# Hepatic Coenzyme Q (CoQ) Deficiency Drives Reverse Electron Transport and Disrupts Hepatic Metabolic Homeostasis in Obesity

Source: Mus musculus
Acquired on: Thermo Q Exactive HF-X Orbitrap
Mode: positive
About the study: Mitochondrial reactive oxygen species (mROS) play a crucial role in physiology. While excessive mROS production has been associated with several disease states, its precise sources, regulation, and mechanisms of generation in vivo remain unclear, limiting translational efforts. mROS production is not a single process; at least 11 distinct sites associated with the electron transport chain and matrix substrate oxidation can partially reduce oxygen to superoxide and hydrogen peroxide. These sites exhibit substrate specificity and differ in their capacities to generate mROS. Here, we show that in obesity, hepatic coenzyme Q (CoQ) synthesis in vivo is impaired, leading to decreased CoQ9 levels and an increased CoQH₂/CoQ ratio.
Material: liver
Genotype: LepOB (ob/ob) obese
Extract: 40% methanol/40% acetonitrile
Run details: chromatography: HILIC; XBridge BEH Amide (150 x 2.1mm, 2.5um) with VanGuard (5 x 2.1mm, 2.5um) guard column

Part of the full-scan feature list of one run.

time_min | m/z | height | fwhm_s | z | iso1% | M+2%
5.77 | 297.952 | 1.6e4 | 10 | - | - | -
5.77 | 257.960 | 1.6e4 | 9 | - | - | -
5.77 | 282.014 | 1.6e4 | 8 | - | - | -
5.77 | 364.978 | 1.5e4 | 12 | - | - | -
5.77 | 420.948 | 1.5e4 | 11 | - | - | -
5.79 | 188.007 | 1.4e5 | 5 | - | - | -
5.79 | 131.962 | 9.7e4 | 5 | - | - | -
5.79 | 237.911 | 6.6e4 | 5 | - | - | -
5.79 | 320.918 | 5.2e4 | 23 | - | - | -
5.79 | 96.958 | 4.7e4 | 13 | - | - | -
5.79 | 140.997 | 4.3e4 | 15 | - | - | -
5.79 | 181.974 | 4.2e4 | 13 | - | - | -
5.79 | 280.926 | 2.9e4 | 12 | - | - | -
5.79 | 402.921 | 2.8e4 | 11 | - | - | -
5.79 | 215.126 | 2.2e4 | 29 | - | - | -
5.79 | 178.961 | 1.9e4 | 11 | - | - | -
5.79 | 318.900 | 1.8e4 | 12 | - | - | -
5.79 | 410.851 | 1.7e4 | 7 | - | - | -
5.79 | 408.938 | 1.6e4 | 11 | - | - | -
5.79 | 202.056 | 1.6e4 | 15 | - | - | -
5.82 | 113.108 | 6.5e4 | 38 | - | - | -
5.82 | 133.960 | 4.9e4 | 5 | - | - | -
5.82 | 164.007 | 4.1e4 | 7 | - | - | -
5.82 | 166.086 | 3.3e4 | 5 | - | - | -
5.84 | 267.089 | 1.8e5 | 5 | - | - | -
5.84 | 201.117 | 8.5e4 | 5 | - | - | -
5.84 | 228.080 | 8.3e4 | 5 | - | - | -
5.84 | 130.087 | 5.2e4 | 8 | - | - | -
5.84 | 280.954 | 4.1e4 | 16 | - | - | -
5.86 | 222.046 | 1.7e5 | 4 | - | - | -
5.86 | 305.045 | 1.5e5 | 4 | - | - | -
5.86 | 284.060 | 1.4e5 | 5 | - | - | -
5.86 | 258.936 | 9.7e4 | 4 | - | - | -
5.86 | 195.994 | 7.9e4 | 4 | - | - | -
5.86 | 336.918 | 7.1e4 | 7 | - | - | -
5.86 | 442.962 | 6.3e4 | 15 | - | - | -
5.86 | 122.965 | 4.6e4 | 15 | - | - | -
5.86 | 280.106 | 3.9e4 | 13 | - | - | -
5.88 | 496.901 | 1.3e5 | 6 | - | - | -
5.88 | 453.210 | 9.4e4 | 15 | 1 | 20 | -
5.88 | 429.240 | 6.9e4 | 11 | - | - | -
5.88 | 84.912 | 6.8e4 | 5 | - | - | -
5.88 | 409.272 | 6.8e4 | 11 | - | - | -
5.88 | 530.819 | 5.7e4 | 6 | - | - | -
5.88 | 98.924 | 4.4e4 | 6 | - | - | -
5.88 | 198.951 | 4.1e4 | 25 | - | - | -
5.88 | 138.920 | 3.5e4 | 8 | - | - | -
5.88 | 324.133 | 3.0e4 | 12 | - | - | -
5.88 | 448.873 | 3.0e4 | 6 | - | - | -
5.88 | 450.870 | 2.4e4 | 5 | - | - | -
5.88 | 497.236 | 2.2e4 | 12 | - | - | -
5.90 | 584.815 | 1.6e5 | 5 | - | - | -
5.90 | 552.810 | 1.6e5 | 6 | - | - | -
5.90 | 570.782 | 1.5e5 | 5 | - | - | -
5.90 | 650.787 | 1.5e5 | 5 | - | - | -
5.90 | 274.852 | 1.3e5 | 6 | - | - | -
5.90 | 434.867 | 1.3e5 | 5 | - | - | -
5.90 | 194.905 | 1.2e5 | 6 | - | - | -
5.90 | 180.872 | 1.2e5 | 6 | - | - | -
5.90 | 594.878 | 9.4e4 | 5 | - | - | -
5.90 | 590.859 | 8.0e4 | 5 | - | - | -
5.90 | 748.764 | 7.1e4 | 5 | - | - | -
5.90 | 554.808 | 6.3e4 | 5 | - | - | -
5.90 | 77.927 | 5.8e4 | 6 | - | - | -
5.90 | 472.786 | 5.7e4 | 6 | - | - | -
5.90 | 418.894 | 5.6e4 | 5 | - | - | -
5.90 | 276.851 | 5.2e4 | 5 | - | - | -
5.90 | 376.826 | 4.7e4 | 5 | - | - | -
5.90 | 670.864 | 4.6e4 | 5 | - | - | -
5.90 | 333.889 | 4.5e4 | 5 | - | - | -
5.90 | 278.952 | 4.4e4 | 5 | - | - | -
5.90 | 692.855 | 4.2e4 | 5 | - | - | -
5.90 | 298.922 | 2.8e4 | 8 | - | - | -
5.90 | 209.105 | 2.5e4 | 6 | - | - | -
5.92 | 454.832 | 1.7e5 | 6 | - | - | -
5.92 | 330.819 | 1.1e5 | 6 | - | - | -
5.92 | 182.888 | 1.0e5 | 6 | - | - | -
5.92 | 137.936 | 8.5e4 | 8 | - | - | -
5.92 | 456.831 | 5.9e4 | 6 | - | - | -
5.92 | 572.887 | 5.7e4 | 6 | - | - | -
5.92 | 498.899 | 4.5e4 | 6 | - | - | -
5.92 | 374.809 | 3.6e4 | 6 | - | - | -
5.92 | 79.990 | 3.6e4 | 6 | - | - | -
5.92 | 411.877 | 3.1e4 | 6 | - | - | -
5.92 | 415.874 | 2.0e4 | 5 | - | - | -
5.95 | 474.910 | 9.8e4 | 8 | - | - | -
5.95 | 340.882 | 8.3e4 | 5 | - | - | -
5.95 | 314.787 | 5.7e4 | 8 | - | - | -
5.95 | 237.979 | 5.6e4 | 12 | - | - | -
5.95 | 281.090 | 4.9e4 | 9 | - | - | -
5.95 | 367.162 | 2.0e4 | 12 | - | - | -
5.95 | 430.244 | 2.0e4 | 6 | - | - | -
5.97 | 323.129 | 1.8e5 | 13 | - | - | -
5.97 | 252.919 | 1.3e5 | 12 | - | - | -
5.97 | 351.099 | 9.6e4 | 12 | - | - | -
5.97 | 214.963 | 9.1e4 | 13 | - | - | -
5.97 | 258.936 | 8.2e4 | 7 | - | - | -
5.97 | 298.814 | 7.7e4 | 5 | - | - | -
5.97 | 156.042 | 6.1e4 | 11 | - | - | -
5.97 | 416.868 | 5.4e4 | 12 | - | - | -
5.97 | 334.865 | 5.2e4 | 12 | - | - | -
5.97 | 458.935 | 4.9e4 | 5 | - | - | -
5.97 | 378.931 | 4.9e4 | 12 | - | - | -
5.97 | 382.949 | 4.2e4 | 11 | - | - | -
5.97 | 298.871 | 4.0e4 | 5 | - | - | -
5.97 | 258.878 | 3.6e4 | 8 | - | - | -
5.97 | 201.933 | 3.4e4 | 12 | - | - | -
5.97 | 452.919 | 3.3e4 | 11 | - | - | -
5.97 | 232.842 | 2.8e4 | 9 | - | - | -
5.99 | 284.972 | 1.6e5 | 8 | - | - | -
5.99 | 334.922 | 1.3e5 | 12 | - | - | -
5.99 | 282.840 | 1.1e5 | 5 | - | - | -
5.99 | 120.982 | 1.0e5 | 4 | - | - | -
5.99 | 138.993 | 9.1e4 | 4 | - | - | -
5.99 | 354.942 | 9.1e4 | 16 | - | - | -
5.99 | 216.868 | 6.4e4 | 5 | - | - | -
5.99 | 276.880 | 6.3e4 | 7 | - | - | -
5.99 | 318.891 | 5.5e4 | 7 | - | - | -
5.99 | 154.942 | 5.0e4 | 11 | - | - | -
5.99 | 146.926 | 4.9e4 | 14 | - | - | -
5.99 | 236.888 | 4.7e4 | 10 | - | - | -
5.99 | 140.991 | 4.6e4 | 4 | - | - | -
5.99 | 400.894 | 3.5e4 | 5 | - | - | -
5.99 | 194.877 | 3.1e4 | 4 | - | - | -
5.99 | 282.897 | 2.9e4 | 5 | - | - | -
5.99 | 324.908 | 2.9e4 | 5 | - | - | -
5.99 | 374.857 | 2.4e4 | 8 | - | - | -
5.99 | 284.838 | 2.1e4 | 5 | - | - | -
5.99 | 80.954 | 2.0e4 | 7 | - | - | -
5.99 | 297.926 | 1.9e4 | 9 | - | - | -
5.99 | 112.932 | 1.7e4 | 9 | - | - | -
5.99 | 416.925 | 1.7e4 | 5 | - | - | -
5.99 | 120.102 | 1.6e4 | 16 | - | - | -
6.01 | 360.959 | 1.7e5 | 9 | - | - | -
6.01 | 318.948 | 9.9e4 | 11 | - | - | -
6.01 | 236.945 | 8.8e4 | 13 | - | - | -
6.01 | 266.866 | 7.0e4 | 9 | - | - | -
6.01 | 90.056 | 6.7e4 | 7 | - | - | -
6.01 | 200.894 | 5.9e4 | 8 | - | - | -
6.01 | 302.917 | 4.7e4 | 15 | - | - | -
6.01 | 242.962 | 4.3e4 | 11 | - | - | -
6.01 | 234.870 | 4.3e4 | 8 | - | - | -
6.01 | 436.945 | 3.6e4 | 11 | - | - | -
6.01 | 342.852 | 3.5e4 | 8 | - | - | -
6.01 | 312.931 | 3.0e4 | 11 | - | - | -
6.01 | 204.016 | 2.6e4 | 19 | - | - | -
6.01 | 322.832 | 2.2e4 | 7 | - | - | -
6.01 | 182.025 | 2.1e4 | 17 | - | - | -
6.01 | 320.944 | 2.0e4 | 7 | - | - | -
6.01 | 188.176 | 1.8e4 | 17 | - | - | -
6.04 | 220.914 | 5.6e4 | 15 | - | - | -
6.04 | 300.841 | 3.1e4 | 9 | - | - | -
6.04 | 195.018 | 2.7e4 | 19 | - | - | -
6.04 | 139.972 | 2.7e4 | 19 | - | - | -
6.04 | 267.957 | 2.4e4 | 8 | - | - | -
6.04 | 141.983 | 1.8e4 | 17 | - | - | -
6.06 | 167.049 | 3.6e4 | 19 | - | - | -
6.06 | 384.920 | 3.2e4 | 15 | - | - | -
6.06 | 166.052 | 3.1e4 | 17 | - | - | -
6.06 | 178.903 | 3.0e4 | 14 | - | - | -
6.06 | 306.858 | 2.2e4 | 11 | - | - | -
6.06 | 394.934 | 2.1e4 | 15 | - | - | -
6.06 | 378.903 | 2.0e4 | 12 | - | - | -
6.06 | 382.844 | 1.9e4 | 7 | - | - | -
6.06 | 234.197 | 1.9e4 | 23 | - | - | -
6.08 | 177.007 | 1.6e5 | 20 | - | - | -
6.08 | 146.081 | 8.8e4 | 8 | - | - | -
6.08 | 116.986 | 7.9e4 | 21 | - | - | -
6.08 | 260.906 | 7.4e4 | 15 | - | - | -
6.08 | 250.892 | 5.9e4 | 18 | - | - | -
6.08 | 218.896 | 5.9e4 | 14 | - | - | -
6.08 | 274.975 | 4.8e4 | 17 | - | - | -
6.08 | 184.920 | 4.8e4 | 15 | - | - | -
6.08 | 326.878 | 3.0e4 | 15 | - | - | -
6.08 | 182.026 | 2.3e4 | 21 | - | - | -
6.08 | 342.909 | 2.1e4 | 15 | - | - | -
6.10 | 160.097 | 7.8e4 | 17 | - | - | -
6.10 | 284.867 | 3.4e4 | 14 | - | - | -
6.10 | 177.981 | 2.6e4 | 16 | - | - | -
6.10 | 97.077 | 2.4e4 | 16 | - | - | -
6.10 | 200.005 | 1.7e4 | 19 | - | - | -
6.10 | 366.870 | 1.6e4 | 9 | - | - | -
6.10 | 298.994 | 1.5e4 | 14 | - | - | -
6.10 | 187.945 | 1.5e4 | 16 | - | - | -
6.12 | 142.035 | 8.3e4 | 20 | - | - | -
6.12 | 159.970 | 7.6e4 | 21 | - | - | -
6.12 | 175.985 | 4.9e4 | 24 | - | - | -
6.12 | 176.023 | 4.9e4 | 20 | - | - | -
6.12 | 145.014 | 3.0e4 | 15 | - | - | -
6.12 | 140.032 | 2.6e4 | 39 | - | - | -
6.12 | 220.181 | 2.4e4 | 17 | - | - | -
6.12 | 191.154 | 2.4e4 | 17 | - | - | -
6.12 | 326.844 | 2.3e4 | 11 | - | - | -
6.15 | 131.082 | 1.1e5 | 7 | - | - | -
6.15 | 267.885 | 4.1e4 | 13 | - | - | -
6.15 | 213.970 | 3.4e4 | 12 | - | - | -
6.15 | 158.154 | 3.2e4 | 17 | - | - | -
6.15 | 164.967 | 2.8e4 | 17 | - | - | -
6.15 | 152.071 | 2.7e4 | 15 | - | - | -
6.15 | 123.092 | 2.1e4 | 15 | - | - | -
6.15 | 222.055 | 2.0e4 | 17 | - | - | -
6.15 | 100.076 | 2.0e4 | 14 | - | - | -
6.15 | 171.138 | 1.8e4 | 12 | - | - | -
6.15 | 219.018 | 1.8e4 | 17 | - | - | -
6.15 | 130.933 | 1.7e4 | 9 | - | - | -
6.15 | 158.165 | 1.7e4 | 16 | - | - | -
6.15 | 222.893 | 1.7e4 | 13 | - | - | -
6.15 | 259.907 | 1.6e4 | 12 | - | - | -
6.15 | 403.233 | 1.6e4 | 16 | - | - | -
6.15 | 202.994 | 1.5e4 | 14 | - | - | -
6.15 | 159.113 | 1.5e4 | 19 | - | - | -
6.15 | 227.035 | 1.5e4 | 8 | - | - | -
6.15 | 350.839 | 1.5e4 | 12 | - | - | -
6.17 | 327.201 | 1.9e5 | 16 | 1 | 15 | -
6.17 | 338.968 | 1.8e5 | 16 | 1 | 11 | -
6.17 | 147.984 | 1.7e5 | 16 | - | - | -
6.17 | 297.991 | 1.6e5 | 19 | - | - | -
6.17 | 254.071 | 1.3e5 | 15 | 1 | 10 | 35
6.17 | 97.992 | 1.1e5 | 20 | - | - | -
6.17 | 274.941 | 7.4e4 | 12 | - | - | -
6.17 | 212.897 | 6.6e4 | 13 | - | - | -
6.17 | 276.940 | 6.1e4 | 13 | - | - | -
6.17 | 111.092 | 6.0e4 | 19 | - | - | -
6.17 | 92.017 | 4.8e4 | 7 | - | - | -
6.17 | 189.001 | 4.6e4 | 5 | - | - | -
6.17 | 122.081 | 4.2e4 | 15 | - | - | -
6.17 | 378.960 | 4.1e4 | 13 | - | - | -
6.17 | 288.916 | 3.7e4 | 13 | - | - | -
6.17 | 194.886 | 3.5e4 | 13 | - | - | -
6.17 | 176.983 | 3.4e4 | 19 | - | - | -
6.17 | 153.991 | 3.3e4 | 7 | - | - | -
6.17 | 358.368 | 3.1e4 | 16 | - | - | -
6.17 | 162.993 | 3.0e4 | 15 | - | - | -
6.17 | 297.202 | 2.9e4 | 13 | - | - | -
6.17 | 161.165 | 2.8e4 | 16 | - | - | -
6.17 | 298.953 | 2.7e4 | 13 | - | - | -
6.17 | 220.894 | 2.6e4 | 13 | - | - | -
6.17 | 140.999 | 2.5e4 | 17 | - | - | -
6.17 | 192.102 | 2.1e4 | 16 | - | - | -
6.17 | 196.145 | 2.0e4 | 78 | - | - | -
6.17 | 179.118 | 1.9e4 | 14 | - | - | -
6.17 | 197.165 | 1.8e4 | 16 | - | - | -
6.17 | 174.128 | 1.8e4 | 19 | - | - | -
6.17 | 205.170 | 1.6e4 | 16 | - | - | -
6.17 | 164.991 | 1.6e4 | 11 | - | - | -
6.17 | 231.084 | 1.5e4 | 7 | - | - | -
6.19 | 157.975 | 1.6e5 | 21 | - | - | -
6.19 | 177.112 | 1.2e5 | 16 | - | - | -
6.19 | 256.965 | 1.2e5 | 17 | - | - | -
6.19 | 118.087 | 1.2e5 | 16 | - | - | -
6.19 | 225.207 | 9.0e4 | 18 | - | - | -
6.19 | 296.957 | 7.5e4 | 15 | - | - | -
6.19 | 255.981 | 5.6e4 | 16 | - | - | -
6.19 | 140.997 | 4.6e4 | 16 | - | - | -
6.19 | 324.846 | 4.5e4 | 12 | - | - | -
6.19 | 229.977 | 4.1e4 | 5 | - | - | -
6.19 | 362.929 | 3.9e4 | 13 | - | - | -
6.19 | 204.123 | 3.2e4 | 13 | - | - | -
6.19 | 132.103 | 3.0e4 | 8 | - | - | -
6.19 | 172.944 | 2.9e4 | 15 | - | - | -
6.19 | 280.926 | 2.9e4 | 12 | - | - | -
6.19 | 165.139 | 2.7e4 | 15 | - | - | -
6.19 | 102.969 | 2.5e4 | 17 | - | - | -
6.19 | 476.307 | 2.4e4 | 13 | - | - | -
6.19 | 91.055 | 2.3e4 | 15 | - | - | -
6.19 | 222.112 | 2.3e4 | 16 | - | - | -
6.19 | 316.002 | 2.2e4 | 8 | - | - | -
6.19 | 206.089 | 2.2e4 | 20 | - | - | -
6.19 | 278.908 | 1.8e4 | 11 | - | - | -
6.19 | 444.932 | 1.8e4 | 11 | - | - | -
6.19 | 339.963 | 1.8e4 | 11 | - | - | -
6.19 | 278.938 | 1.5e4 | 8 | - | - | -
6.19 | 344.880 | 1.5e4 | 12 | - | - | -
6.19 | 116.107 | 1.5e4 | 15 | - | - | -
6.19 | 456.942 | 1.5e4 | 12 | - | - | -
6.22 | 143.995 | 1.6e5 | 23 | - | - | -
6.22 | 237.911 | 1.4e5 | 15 | - | - | -
6.22 | 133.074 | 1.3e5 | 5 | - | - | -
6.22 | 129.102 | 9.6e4 | 20 | - | - | -
6.22 | 212.149 | 7.7e4 | 16 | - | - | -
6.22 | 210.899 | 6.9e4 | 15 | - | - | -
6.22 | 152.022 | 5.8e4 | 5 | - | - | -
6.22 | 114.067 | 5.6e4 | 5 | - | - | -
6.22 | 162.969 | 5.5e4 | 19 | - | - | -
6.22 | 162.929 | 5.4e4 | 13 | - | - | -
6.22 | 240.181 | 5.3e4 | 9 | - | - | -
6.22 | 96.958 | 4.6e4 | 13 | - | - | -
6.22 | 214.954 | 4.2e4 | 15 | - | - | -
6.22 | 240.056 | 3.9e4 | 16 | - | - | -
6.22 | 253.176 | 3.4e4 | 12 | - | - | -
6.22 | 265.887 | 3.2e4 | 13 | - | - | -
6.22 | 139.018 | 3.1e4 | 17 | - | - | -
6.22 | 322.847 | 2.9e4 | 13 | - | - | -
6.22 | 156.113 | 2.8e4 | 52 | - | - | -
6.22 | 284.207 | 2.6e4 | 11 | - | - | -
6.22 | 168.150 | 2.5e4 | 19 | - | - | -
6.22 | 242.054 | 2.5e4 | 14 | - | - | -
6.22 | 189.010 | 2.2e4 | 13 | - | - | -
6.22 | 214.895 | 2.0e4 | 13 | - | - | -
6.22 | 196.918 | 1.8e4 | 13 | - | - | -
6.22 | 241.100 | 1.8e4 | 16 | - | - | -
6.22 | 137.984 | 1.7e4 | 12 | - | - | -
6.22 | 171.993 | 1.7e4 | 15 | - | - | -
6.22 | 207.057 | 1.5e4 | 17 | - | - | -
6.22 | 146.948 | 1.5e4 | 13 | - | - | -
6.24 | 123.056 | 1.8e5 | 7 | - | - | -
6.24 | 244.932 | 1.2e5 | 12 | - | - | -
6.24 | 214.112 | 1.0e5 | 18 | - | - | -
6.24 | 255.097 | 1.0e5 | 7 | - | - | -
6.24 | 204.940 | 1.0e5 | 15 | - | - | -
6.24 | 133.960 | 8.9e4 | 16 | - | - | -
6.24 | 145.979 | 5.9e4 | 16 | - | - | -
6.24 | 192.888 | 4.2e4 | 13 | - | - | -
6.24 | 286.918 | 3.5e4 | 13 | - | - | -
6.24 | 371.228 | 3.0e4 | 13 | - | - | -
6.24 | 122.072 | 2.8e4 | 14 | - | - | -
6.24 | 175.001 | 2.8e4 | 19 | - | - | -
6.24 | 338.945 | 2.2e4 | 9 | - | - | -
6.24 | 290.914 | 2.0e4 | 9 | - | - | -
6.24 | 433.284 | 1.9e4 | 15 | - | - | -
6.24 | 386.890 | 1.9e4 | 11 | - | - | -
6.24 | 96.081 | 1.8e4 | 15 | - | - | -
6.24 | 213.160 | 1.7e4 | 15 | - | - | -
6.26 | 265.112 | 1.1e5 | 11 | - | - | -
6.28 | 242.962 | 6.3e4 | 9 | - | - | -
6.30 | 496.958 | 1.9e5 | 10 | - | - | -
6.30 | 269.994 | 1.8e5 | 6 | - | - | -
6.30 | 414.955 | 1.7e5 | 5 | - | - | -
6.30 | 210.957 | 1.6e5 | 8 | - | - | -
6.30 | 532.952 | 1.6e5 | 6 | - | - | -
6.30 | 450.949 | 1.4e5 | 6 | - | - | -
6.30 | 550.979 | 1.3e5 | 5 | - | - | -
6.30 | 187.991 | 1.3e5 | 6 | - | - | -
6.30 | 366.976 | 1.3e5 | 6 | - | - | -
6.30 | 384.977 | 1.2e5 | 8 | - | - | -
6.30 | 267.089 | 1.1e5 | 5 | - | - | -
6.30 | 301.141 | 1.1e5 | 8 | 1 | 18 | -
6.30 | 632.982 | 1.1e5 | 4 | - | - | -
6.30 | 146.019 | 9.9e4 | 6 | - | - | -
6.30 | 393.297 | 9.5e4 | 6 | - | - | -
6.30 | 413.266 | 8.6e4 | 6 | - | - | -
6.30 | 105.988 | 7.4e4 | 6 | - | - | -
6.30 | 351.997 | 7.1e4 | 5 | - | - | -
6.30 | 193.131 | 6.8e4 | 11 | - | - | -
6.30 | 280.954 | 6.2e4 | 10 | - | - | -
6.30 | 490.942 | 6.0e4 | 6 | - | - | -
6.30 | 308.934 | 5.9e4 | 6 | - | - | -
6.30 | 266.975 | 5.6e4 | 10 | - | - | -
6.30 | 437.236 | 5.3e4 | 13 | - | - | -
6.30 | 362.957 | 5.3e4 | 6 | - | - | -
6.30 | 291.021 | 5.0e4 | 5 | - | - | -
6.30 | 136.073 | 4.2e4 | 6 | - | - | -
6.30 | 148.035 | 4.1e4 | 5 | - | - | -
6.30 | 286.971 | 3.6e4 | 5 | - | - | -
6.30 | 282.950 | 3.3e4 | 13 | - | - | -
6.30 | 363.955 | 3.0e4 | 8 | - | - | -
6.30 | 221.163 | 2.9e4 | 13 | - | - | -
6.30 | 288.992 | 2.8e4 | 8 | - | - | -
6.30 | 223.009 | 2.8e4 | 21 | - | - | -
6.30 | 329.006 | 2.6e4 | 17 | - | - | -
6.30 | 273.167 | 2.3e4 | 42 | - | - | -
6.30 | 215.126 | 2.2e4 | 18 | - | - | -
6.30 | 241.000 | 2.1e4 | 31 | - | - | -
6.30 | 427.983 | 1.9e4 | 6 | - | - | -
6.30 | 425.287 | 1.9e4 | 13 | - | - | -
6.30 | 219.112 | 1.8e4 | 12 | - | - | -
6.32 | 468.976 | 1.6e5 | 6 | - | - | -
6.32 | 368.946 | 1.3e5 | 10 | - | - | -
6.32 | 386.973 | 1.1e5 | 8 | - | - | -
6.32 | 466.980 | 1.1e5 | 6 | - | - | -
6.32 | 376.942 | 8.4e4 | 5 | - | - | -
6.32 | 335.125 | 7.1e4 | 8 | - | - | -
6.32 | 422.885 | 6.1e4 | 6 | - | - | -
6.32 | 247.004 | 5.8e4 | 10 | - | - | -
6.32 | 356.913 | 5.6e4 | 8 | - | - | -
6.32 | 438.916 | 5.5e4 | 5 | - | - | -
6.32 | 492.937 | 5.3e4 | 6 | - | - | -
6.32 | 293.955 | 5.1e4 | 6 | - | - | -
6.32 | 656.943 | 4.9e4 | 5 | - | - | -
6.32 | 281.952 | 4.2e4 | 11 | - | - | -
6.32 | 140.068 | 4.0e4 | 5 | - | - | -
6.32 | 460.924 | 3.8e4 | 5 | - | - | -
6.32 | 556.913 | 3.4e4 | 5 | - | - | -
6.32 | 118.061 | 3.1e4 | 6 | - | - | -
6.32 | 285.948 | 2.3e4 | 13 | - | - | -
6.32 | 460.963 | 2.0e4 | 32 | - | - | -
6.34 | 120.982 | 1.5e5 | 8 | - | - | -
6.34 | 138.993 | 1.5e5 | 8 | - | - | -
6.34 | 185.959 | 1.4e5 | 13 | - | - | -
6.34 | 408.938 | 7.6e4 | 9 | - | - | -
6.34 | 298.025 | 7.1e4 | 5 | - | - | -
6.34 | 140.991 | 6.6e4 | 8 | - | - | -
6.34 | 122.980 | 6.4e4 | 9 | - | - | -
6.34 | 187.957 | 5.8e4 | 10 | - | - | -
6.34 | 148.989 | 4.2e4 | 6 | - | - | -
6.34 | 474.910 | 3.5e4 | 8 | - | - | -
6.34 | 544.962 | 3.4e4 | 13 | - | - | -
6.34 | 502.974 | 3.1e4 | 13 | - | - | -
6.34 | 446.846 | 2.9e4 | 5 | - | - | -
6.34 | 222.967 | 2.2e4 | 22 | - | - | -
